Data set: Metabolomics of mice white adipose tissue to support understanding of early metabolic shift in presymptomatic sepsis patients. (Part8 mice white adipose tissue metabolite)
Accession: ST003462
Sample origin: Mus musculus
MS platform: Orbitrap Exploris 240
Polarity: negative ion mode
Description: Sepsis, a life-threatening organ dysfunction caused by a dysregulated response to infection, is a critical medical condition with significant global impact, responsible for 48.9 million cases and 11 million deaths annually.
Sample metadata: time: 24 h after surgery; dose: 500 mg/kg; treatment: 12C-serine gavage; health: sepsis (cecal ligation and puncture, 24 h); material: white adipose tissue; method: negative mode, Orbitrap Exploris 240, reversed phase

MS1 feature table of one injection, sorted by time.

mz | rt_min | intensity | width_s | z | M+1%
155.910 | 1.49 | 4.5e4 | 39 | - | -
171.879 | 1.49 | 4.2e4 | 10 | - | -
179.842 | 1.49 | 4.2e4 | 8 | - | -
119.907 | 1.49 | 2.9e4 | 5 | - | -
199.805 | 1.51 | 9.6e4 | 9 | - | -
173.876 | 1.51 | 3.6e4 | 39 | - | -
211.831 | 1.51 | 2.7e4 | 10 | - | -
228.846 | 1.52 | 8.6e4 | 22 | - | -
210.879 | 1.52 | 5.7e4 | 6 | - | -
191.867 | 1.52 | 3.0e4 | 9 | - | -
153.913 | 1.54 | 1.4e5 | 39 | - | -
100.934 | 1.54 | 1.3e5 | 6 | - | -
148.879 | 1.54 | 1.1e5 | 37 | - | -
287.926 | 1.54 | 7.7e4 | 3 | - | -
220.909 | 1.54 | 7.5e4 | 6 | - | -
297.955 | 1.54 | 6.3e4 | 3 | - | -
158.908 | 1.54 | 6.1e4 | 3 | - | -
240.872 | 1.54 | 5.3e4 | 39 | - | -
85.947 | 1.54 | 4.7e4 | 7 | - | -
150.876 | 1.54 | 4.1e4 | 9 | - | -
136.902 | 1.54 | 3.8e4 | 40 | - | -
93.909 | 1.54 | 3.6e4 | 3 | - | -
160.893 | 1.55 | 1.4e5 | 3 | - | -
248.904 | 1.55 | 1.4e5 | 13 | - | -
465.787 | 1.55 | 1.3e5 | 34 | - | -
133.907 | 1.55 | 1.2e5 | 23 | - | -
159.894 | 1.55 | 1.0e5 | 8 | - | -
352.854 | 1.55 | 9.5e4 | 6 | 1 | 22
156.895 | 1.55 | 9.0e4 | 6 | - | -
91.912 | 1.55 | 8.9e4 | 8 | - | -
154.947 | 1.55 | 8.5e4 | 33 | - | -
315.864 | 1.55 | 8.3e4 | 15 | - | -
196.941 | 1.55 | 8.0e4 | 22 | - | -
161.894 | 1.55 | 7.7e4 | 3 | - | -
164.895 | 1.55 | 7.6e4 | 3 | - | -
197.940 | 1.55 | 7.5e4 | 30 | - | -
130.062 | 1.55 | 7.4e4 | 2 | - | -
303.913 | 1.55 | 7.1e4 | 35 | - | -
461.795 | 1.55 | 6.7e4 | 9 | - | -
190.888 | 1.55 | 6.7e4 | 4 | - | -
463.794 | 1.55 | 6.3e4 | 35 | - | -
341.981 | 1.55 | 5.9e4 | 2 | - | -
158.893 | 1.55 | 5.9e4 | 8 | - | -
125.899 | 1.55 | 5.8e4 | 34 | - | -
253.093 | 1.55 | 5.6e4 | 3 | - | -
498.785 | 1.55 | 5.6e4 | 34 | - | -
200.933 | 1.55 | 5.2e4 | 6 | - | -
377.958 | 1.55 | 4.9e4 | 3 | - | -
352.010 | 1.55 | 4.9e4 | 3 | - | -
87.009 | 1.55 | 4.8e4 | 13 | - | -
187.889 | 1.55 | 4.7e4 | 3 | - | -
205.936 | 1.55 | 4.2e4 | 43 | - | -
117.936 | 1.55 | 4.2e4 | 8 | - | -
188.888 | 1.55 | 4.1e4 | 7 | - | -
263.866 | 1.55 | 3.9e4 | 34 | - | -
277.936 | 1.55 | 3.8e4 | 3 | - | -
192.890 | 1.55 | 3.8e4 | 6 | - | -
379.954 | 1.55 | 3.7e4 | 3 | - | -
346.865 | 1.55 | 3.6e4 | 26 | - | -
184.890 | 1.55 | 3.3e4 | 4 | - | -
161.926 | 1.55 | 3.3e4 | 6 | - | -
189.889 | 1.55 | 3.2e4 | 4 | - | -
207.918 | 1.55 | 2.9e4 | 9 | - | -
209.927 | 1.55 | 2.9e4 | 9 | - | -
142.947 | 1.55 | 2.7e4 | 7 | - | -
313.869 | 1.55 | 2.7e4 | 14 | - | -
469.781 | 1.55 | 2.7e4 | 3 | - | -
335.942 | 1.56 | 1.2e5 | 3 | - | -
99.009 | 1.56 | 1.1e5 | 3 | - | -
299.098 | 1.56 | 7.7e4 | 3 | - | -
254.015 | 1.56 | 7.6e4 | 3 | - | -
281.905 | 1.56 | 6.4e4 | 3 | - | -
191.020 | 1.56 | 6.1e4 | 3 | - | -
129.019 | 1.56 | 5.4e4 | 3 | - | -
287.002 | 1.56 | 4.8e4 | 3 | - | -
435.867 | 1.56 | 4.7e4 | 2 | - | -
111.009 | 1.56 | 4.2e4 | 4 | - | -
112.988 | 1.56 | 4.2e4 | 5 | - | -
178.884 | 1.56 | 3.1e4 | 3 | - | -
319.878 | 1.56 | 2.9e4 | 4 | - | -
188.913 | 1.56 | 2.9e4 | 3 | - | -
228.994 | 1.58 | 1.0e5 | 3 | - | -
290.088 | 1.58 | 4.9e4 | 3 | - | -
351.861 | 1.58 | 3.2e4 | 3 | - | -
113.989 | 1.58 | 2.9e4 | 7 | - | -
133.014 | 1.60 | 8.5e4 | 4 | - | -
166.018 | 1.60 | 5.9e4 | 3 | - | -
606.075 | 1.62 | 6.2e4 | 6 | - | -
283.856 | 1.64 | 7.9e4 | 13 | - | -
285.853 | 1.64 | 5.1e4 | 13 | - | -
100.934 | 1.65 | 1.2e5 | 7 | - | -
512.794 | 1.67 | 2.7e4 | 34 | - | -
173.926 | 1.70 | 1.2e5 | 8 | - | -
293.885 | 1.70 | 1.0e5 | 37 | - | -
265.890 | 1.70 | 9.2e4 | 14 | - | -
119.908 | 1.70 | 7.9e4 | 4 | - | -
85.947 | 1.70 | 7.9e4 | 6 | - | -
242.887 | 1.70 | 5.7e4 | 30 | - | -
126.874 | 1.70 | 4.3e4 | 31 | - | -
101.934 | 1.70 | 3.8e4 | 3 | - | -
163.897 | 1.70 | 3.7e4 | 4 | - | -
227.901 | 1.70 | 3.6e4 | 30 | - | -
134.895 | 1.70 | 2.9e4 | 7 | - | -
123.878 | 1.71 | 1.2e5 | 30 | - | -
275.919 | 1.71 | 6.6e4 | 15 | - | -
252.916 | 1.71 | 6.4e4 | 30 | - | -
500.784 | 1.71 | 3.5e4 | 37 | - | -
295.882 | 1.71 | 3.1e4 | 23 | - | -
267.887 | 1.71 | 2.7e4 | 13 | - | -
169.907 | 1.72 | 6.3e4 | 31 | - | -
455.787 | 1.72 | 3.2e4 | 34 | - | -
611.718 | 1.76 | 3.3e4 | 34 | - | -
656.715 | 1.77 | 9.4e4 | 29 | - | -
102.934 | 1.78 | 7.7e4 | 22 | - | -
246.965 | 1.80 | 3.7e4 | 40 | - | -
554.720 | 1.80 | 2.9e4 | 19 | - | -
98.907 | 1.81 | 6.0e4 | 10 | - | -
482.790 | 1.81 | 3.9e4 | 16 | - | -
466.792 | 1.81 | 3.6e4 | 34 | - | -
92.920 | 1.81 | 3.2e4 | 14 | - | -
254.982 | 1.81 | 2.9e4 | 3 | - | -
326.830 | 1.82 | 9.1e4 | 18 | - | -
322.045 | 1.82 | 5.1e4 | 3 | - | -
193.877 | 1.82 | 3.8e4 | 13 | - | -
316.801 | 1.82 | 3.6e4 | 10 | - | -
297.827 | 1.82 | 3.5e4 | 22 | - | -
203.906 | 1.82 | 2.8e4 | 10 | - | -
453.786 | 1.83 | 7.1e4 | 38 | - | -
248.887 | 1.83 | 4.1e4 | 14 | - | -
238.858 | 1.83 | 3.7e4 | 17 | - | -
149.887 | 1.83 | 3.6e4 | 11 | - | -
187.861 | 1.84 | 6.7e4 | 15 | - | -
178.880 | 1.84 | 3.7e4 | 21 | - | -
328.828 | 1.84 | 3.3e4 | 28 | - | -
308.864 | 1.85 | 3.5e4 | 24 | - | -
416.797 | 1.85 | 3.2e4 | 18 | - | -
665.215 | 1.86 | 5.1e4 | 2 | - | -
185.845 | 1.86 | 4.1e4 | 13 | - | -
323.029 | 1.89 | 1.4e5 | 3 | - | -
275.880 | 1.92 | 4.8e4 | 41 | - | -
267.848 | 1.92 | 4.1e4 | 31 | - | -
298.835 | 1.93 | 2.7e4 | 8 | - | -
334.864 | 1.94 | 2.7e4 | 19 | - | -
355.910 | 1.96 | 3.8e4 | 4 | - | -
327.966 | 1.97 | 1.4e5 | 4 | - | -
231.871 | 1.97 | 8.9e4 | 41 | - | -
337.994 | 1.97 | 8.2e4 | 3 | - | -
329.962 | 1.97 | 4.3e4 | 3 | - | -
211.918 | 1.98 | 4.4e4 | 14 | - | -
265.851 | 1.99 | 6.2e4 | 32 | - | -
484.789 | 1.99 | 3.7e4 | 32 | - | -
195.907 | 1.99 | 3.1e4 | 30 | - | -
221.947 | 2.02 | 4.8e4 | 26 | - | -
218.868 | 2.03 | 2.7e4 | 17 | - | -
119.908 | 2.04 | 1.1e5 | 3 | - | -
173.926 | 2.04 | 1.1e5 | 10 | - | -
133.907 | 2.04 | 9.6e4 | 14 | - | -
85.947 | 2.04 | 8.9e4 | 5 | - | -
210.879 | 2.04 | 6.7e4 | 12 | - | -
134.895 | 2.04 | 5.6e4 | 3 | - | -
101.934 | 2.04 | 4.8e4 | 3 | - | -
163.897 | 2.04 | 4.2e4 | 3 | - | -
121.904 | 2.04 | 3.8e4 | 4 | - | -
216.872 | 2.04 | 3.7e4 | 3 | - | -
130.936 | 2.04 | 3.5e4 | 5 | - | -
255.861 | 2.04 | 3.1e4 | 7 | - | -
98.939 | 2.04 | 2.7e4 | 4 | - | -
177.845 | 2.06 | 4.1e4 | 11 | - | -
157.968 | 2.08 | 4.8e4 | 5 | - | -
178.920 | 2.09 | 1.4e5 | 4 | - | -
346.880 | 2.09 | 1.1e5 | 4 | - | -
259.910 | 2.09 | 1.0e5 | 5 | - | -
334.880 | 2.09 | 7.8e4 | 5 | - | -
379.877 | 2.09 | 6.8e4 | 5 | - | -
173.963 | 2.09 | 6.8e4 | 5 | - | -
179.928 | 2.09 | 6.2e4 | 5 | - | -
186.046 | 2.09 | 6.1e4 | 3 | - | -
258.909 | 2.09 | 5.7e4 | 5 | - | -
229.952 | 2.09 | 5.0e4 | 4 | - | -
180.917 | 2.09 | 4.5e4 | 3 | - | -
189.957 | 2.09 | 4.5e4 | 5 | - | -
229.972 | 2.09 | 4.3e4 | 2 | - | -
537.809 | 2.09 | 3.5e4 | 5 | - | -
273.901 | 2.09 | 3.4e4 | 4 | - | -
115.021 | 2.09 | 3.4e4 | 4 | - | -
336.879 | 2.09 | 3.1e4 | 5 | - | -
232.976 | 2.09 | 3.0e4 | 3 | - | -
204.993 | 2.09 | 3.0e4 | 3 | - | -
233.947 | 2.11 | 1.3e5 | 5 | - | -
256.911 | 2.11 | 1.0e5 | 5 | - | -
260.909 | 2.11 | 9.9e4 | 5 | - | -
169.899 | 2.11 | 7.4e4 | 5 | - | -
188.949 | 2.11 | 7.4e4 | 4 | - | -
264.912 | 2.11 | 6.5e4 | 5 | - | -
420.916 | 2.11 | 6.3e4 | 3 | - | -
422.896 | 2.11 | 6.2e4 | 4 | - | -
227.937 | 2.11 | 6.2e4 | 3 | - | -
261.910 | 2.11 | 5.8e4 | 5 | - | -
377.898 | 2.11 | 5.8e4 | 3 | - | -
144.959 | 2.11 | 5.3e4 | 3 | - | -
225.915 | 2.11 | 5.3e4 | 5 | - | -
367.869 | 2.11 | 4.9e4 | 3 | - | -
171.896 | 2.11 | 4.7e4 | 5 | - | -
332.900 | 2.11 | 4.3e4 | 3 | - | -
392.886 | 2.11 | 3.8e4 | 3 | - | -
196.957 | 2.11 | 3.0e4 | 5 | - | -
218.919 | 2.11 | 2.9e4 | 5 | - | -
342.887 | 2.11 | 2.7e4 | 3 | - | -
369.848 | 2.12 | 5.4e4 | 5 | - | -
412.867 | 2.12 | 3.9e4 | 5 | - | -
381.878 | 2.12 | 2.8e4 | 6 | - | -
217.883 | 2.12 | 2.8e4 | 5 | - | -
350.875 | 2.13 | 3.6e4 | 6 | - | -
119.908 | 2.21 | 1.1e5 | 5 | - | -
101.934 | 2.21 | 6.0e4 | 3 | - | -
134.895 | 2.21 | 5.9e4 | 4 | - | -
115.921 | 2.21 | 5.9e4 | 4 | - | -
99.926 | 2.21 | 4.4e4 | 12 | - | -
216.871 | 2.21 | 3.4e4 | 6 | - | -
217.871 | 2.21 | 3.3e4 | 6 | - | -
128.871 | 2.21 | 2.8e4 | 109 | - | -
102.934 | 2.22 | 7.5e4 | 8 | - | -
416.797 | 2.26 | 2.9e4 | 32 | - | -
216.871 | 2.27 | 3.5e4 | 6 | - | -
226.900 | 2.28 | 7.6e4 | 112 | - | -
496.790 | 2.28 | 5.6e4 | 112 | - | -
195.907 | 2.28 | 4.4e4 | 112 | - | -
133.907 | 2.29 | 1.1e5 | 19 | - | -
102.933 | 2.29 | 7.7e4 | 7 | - | -
85.947 | 2.36 | 1.2e5 | 3 | - | -
101.934 | 2.36 | 8.3e4 | 4 | - | -
134.895 | 2.36 | 7.7e4 | 4 | - | -
115.921 | 2.36 | 7.5e4 | 3 | - | -
163.897 | 2.36 | 6.8e4 | 4 | - | -
99.926 | 2.36 | 5.9e4 | 4 | - | -
157.863 | 2.36 | 5.6e4 | 112 | - | -
171.879 | 2.36 | 5.5e4 | 111 | - | -
130.936 | 2.36 | 5.0e4 | 3 | - | -
179.842 | 2.36 | 4.2e4 | 45 | - | -
147.947 | 2.36 | 4.1e4 | 4 | - | -
255.861 | 2.36 | 3.4e4 | 7 | - | -
117.929 | 2.36 | 3.4e4 | 123 | - | -
98.939 | 2.36 | 3.3e4 | 8 | - | -
261.851 | 2.36 | 3.0e4 | 28 | - | -
158.939 | 2.36 | 2.9e4 | 11 | - | -
148.939 | 2.36 | 2.8e4 | 15 | - | -
218.867 | 2.37 | 2.7e4 | 28 | - | -
119.907 | 2.45 | 9.3e4 | 4 | - | -
134.895 | 2.45 | 4.5e4 | 5 | - | -
115.921 | 2.45 | 4.4e4 | 7 | - | -
211.831 | 2.49 | 2.7e4 | 74 | - | -
197.808 | 2.51 | 1.3e5 | 41 | - | -
111.020 | 2.51 | 8.4e4 | 4 | - | -
228.846 | 2.51 | 7.8e4 | 67 | - | -
159.860 | 2.51 | 3.3e4 | 68 | - | -
257.857 | 2.51 | 3.1e4 | 79 | - | -
128.035 | 2.63 | 6.6e4 | 5 | - | -
262.929 | 2.63 | 5.1e4 | 5 | - | -
252.900 | 2.63 | 5.0e4 | 5 | - | -
254.897 | 2.63 | 3.1e4 | 5 | - | -
238.875 | 2.64 | 1.3e5 | 111 | - | -
216.870 | 2.67 | 4.4e4 | 29 | - | -
143.884 | 2.72 | 1.0e5 | 112 | - | -
102.934 | 2.72 | 7.6e4 | 26 | - | -
145.881 | 2.72 | 7.2e4 | 112 | - | -
213.873 | 2.73 | 1.3e5 | 112 | - | -
283.856 | 2.73 | 7.2e4 | 73 | - | -
141.912 | 2.73 | 6.5e4 | 144 | - | -
267.887 | 2.73 | 3.3e4 | 91 | - | -
293.885 | 2.75 | 1.1e5 | 112 | - | -
195.811 | 2.75 | 1.1e5 | 58 | - | -
119.907 | 2.75 | 8.3e4 | 10 | - | -
242.887 | 2.75 | 6.8e4 | 111 | - | -
210.879 | 2.75 | 6.6e4 | 76 | - | -
230.843 | 2.75 | 6.1e4 | 26 | - | -
163.897 | 2.75 | 5.3e4 | 3 | - | -
199.805 | 2.75 | 5.3e4 | 13 | - | -
203.844 | 2.75 | 4.8e4 | 47 | - | -
177.845 | 2.75 | 4.1e4 | 48 | - | -
115.921 | 2.75 | 3.8e4 | 5 | - | -
101.934 | 2.75 | 3.8e4 | 5 | - | -
173.876 | 2.75 | 3.6e4 | 47 | - | -
134.895 | 2.75 | 3.0e4 | 8 | - | -
121.904 | 2.75 | 2.9e4 | 11 | - | -
285.853 | 2.76 | 4.9e4 | 16 | - | -
295.882 | 2.76 | 3.9e4 | 103 | - | -
208.935 | 2.80 | 2.8e4 | 44 | - | -
224.921 | 2.81 | 2.9e4 | 59 | - | -
133.907 | 2.82 | 1.1e5 | 33 | - | -
228.897 | 2.82 | 3.0e4 | 84 | - | -
123.878 | 2.83 | 1.1e5 | 112 | - | -
265.890 | 2.83 | 9.4e4 | 112 | - | -
215.905 | 2.83 | 3.5e4 | 17 | - | -
102.934 | 2.88 | 8.3e4 | 7 | - | -
654.720 | 2.91 | 3.5e4 | 90 | - | -
246.965 | 2.91 | 3.3e4 | 100 | - | -
463.794 | 2.93 | 5.5e4 | 112 | - | -
240.872 | 2.95 | 6.1e4 | 111 | - | -
461.795 | 2.98 | 4.2e4 | 110 | - | -
275.919 | 3.00 | 8.6e4 | 112 | - | -
136.902 | 3.02 | 4.9e4 | 110 | - | -
347.040 | 3.03 | 3.8e4 | 7 | - | -
138.907 | 3.11 | 3.6e4 | 89 | - | -
102.934 | 3.12 | 8.6e4 | 15 | - | -
133.907 | 3.13 | 1.1e5 | 11 | - | -
455.787 | 3.13 | 3.9e4 | 109 | - | -
244.884 | 3.13 | 2.8e4 | 99 | - | -
342.825 | 3.13 | 2.8e4 | 58 | - | -
119.908 | 3.15 | 5.6e4 | 3 | - | -
133.907 | 3.21 | 9.6e4 | 3 | - | -
248.904 | 3.21 | 8.8e4 | 112 | - | -
453.786 | 3.26 | 7.2e4 | 109 | - | -
309.856 | 3.29 | 5.3e4 | 112 | - | -
205.936 | 3.29 | 5.1e4 | 115 | - | -
303.913 | 3.32 | 8.6e4 | 112 | - | -
252.916 | 3.32 | 7.9e4 | 112 | - | -
218.868 | 3.32 | 3.0e4 | 20 | - | -
217.871 | 3.39 | 2.8e4 | 50 | - | -
102.934 | 3.44 | 8.5e4 | 16 | - | -
133.907 | 3.47 | 1.2e5 | 8 | - | -
155.910 | 3.49 | 5.8e4 | 112 | - | -
216.871 | 3.56 | 4.1e4 | 35 | - | -
119.908 | 3.58 | 7.0e4 | 9 | - | -
115.921 | 3.58 | 3.8e4 | 7 | - | -
134.895 | 3.58 | 3.3e4 | 8 | - | -
101.934 | 3.58 | 3.0e4 | 5 | - | -
102.934 | 3.61 | 7.7e4 | 7 | - | -
556.719 | 3.61 | 3.3e4 | 25 | - | -
133.907 | 3.62 | 1.1e5 | 8 | - | -
611.718 | 3.67 | 4.2e4 | 75 | - | -
102.933 | 3.74 | 7.7e4 | 4 | - | -
165.005 | 3.78 | 7.7e4 | 4 | - | -
220.909 | 3.78 | 6.2e4 | 112 | - | -
656.715 | 3.79 | 1.2e5 | 89 | 1 | 31
498.785 | 3.79 | 6.1e4 | 108 | - | -
646.686 | 3.79 | 2.8e4 | 88 | - | -
509.797 | 3.81 | 3.1e4 | 60 | - | -
151.897 | 3.86 | 3.7e4 | 114 | - | -
216.871 | 3.86 | 3.5e4 | 27 | - | -
119.908 | 3.88 | 1.1e5 | 3 | - | -
352.854 | 3.88 | 7.7e4 | 112 | - | -
101.934 | 3.88 | 5.5e4 | 3 | - | -
163.897 | 3.88 | 4.2e4 | 4 | - | -
115.921 | 3.88 | 4.2e4 | 6 | - | -
99.926 | 3.88 | 3.9e4 | 7 | - | -
130.936 | 3.88 | 3.3e4 | 8 | - | -
134.895 | 3.88 | 3.1e4 | 7 | - | -
223.902 | 3.91 | 1.3e5 | 112 | - | -
169.907 | 3.91 | 7.4e4 | 112 | - | -
500.785 | 3.91 | 4.6e4 | 107 | - | -
216.871 | 3.92 | 3.6e4 | 11 | - | -
218.868 | 3.92 | 2.9e4 | 7 | - | -
274.859 | 3.99 | 7.3e4 | 208 | - | -
399.065 | 4.01 | 1.3e5 | 6 | - | -
302.063 | 4.01 | 7.2e4 | 6 | - | -
267.012 | 4.01 | 7.1e4 | 5 | - | -
213.918 | 4.01 | 5.0e4 | 8 | - | -
300.992 | 4.01 | 4.6e4 | 6 | - | -
302.989 | 4.01 | 4.3e4 | 7 | - | -
92.920 | 4.01 | 3.8e4 | 10 | - | -
163.929 | 4.01 | 3.7e4 | 9 | - | -
149.887 | 4.01 | 3.4e4 | 9 | - | -
606.944 | 4.02 | 1.4e5 | 7 | 1 | 31
403.008 | 4.02 | 7.8e4 | 7 | 1 | 16
416.201 | 4.02 | 6.4e4 | 4 | - | -
229.937 | 4.02 | 4.7e4 | 10 | - | -
189.858 | 4.02 | 4.3e4 | 8 | - | -
268.020 | 4.02 | 4.2e4 | 5 | - | -
299.058 | 4.02 | 4.0e4 | 3 | - | -
434.011 | 4.02 | 3.9e4 | 6 | - | -
543.157 | 4.02 | 3.7e4 | 4 | - | -
327.084 | 4.02 | 3.7e4 | 5 | - | -
589.943 | 4.02 | 3.7e4 | 5 | - | -
484.189 | 4.02 | 3.7e4 | 5 | - | -
562.205 | 4.02 | 3.0e4 | 3 | - | -
560.939 | 4.02 | 2.7e4 | 6 | - | -
231.054 | 4.03 | 1.4e5 | 5 | - | -
448.212 | 4.03 | 1.4e5 | 5 | 1 | 21
283.077 | 4.03 | 1.3e5 | 5 | - | -
378.229 | 4.03 | 1.3e5 | 4 | - | -
128.878 | 4.03 | 1.1e5 | 8 | - | -
349.868 | 4.03 | 1.1e5 | 8 | 1 | 23
520.376 | 4.03 | 1.1e5 | 3 | - | -
475.377 | 4.03 | 1.0e5 | 3 | 1 | 21
432.011 | 4.03 | 9.0e4 | 5 | - | -
298.050 | 4.03 | 9.0e4 | 6 | - | -
266.023 | 4.03 | 8.3e4 | 5 | - | -
335.229 | 4.03 | 7.8e4 | 3 | - | -
424.235 | 4.03 | 7.3e4 | 4 | - | -
702.096 | 4.03 | 7.0e4 | 4 | 1 | 46
103.920 | 4.03 | 6.3e4 | 142 | - | -
326.206 | 4.03 | 5.9e4 | 4 | - | -
397.215 | 4.03 | 5.7e4 | 3 | - | -
87.925 | 4.03 | 5.2e4 | 24 | - | -
398.005 | 4.03 | 5.1e4 | 5 | - | -
233.051 | 4.03 | 4.8e4 | 5 | - | -
397.276 | 4.03 | 4.5e4 | 4 | - | -
589.369 | 4.03 | 4.3e4 | 3 | - | -
344.039 | 4.03 | 4.3e4 | 5 | - | -
303.071 | 4.03 | 4.1e4 | 5 | - | -
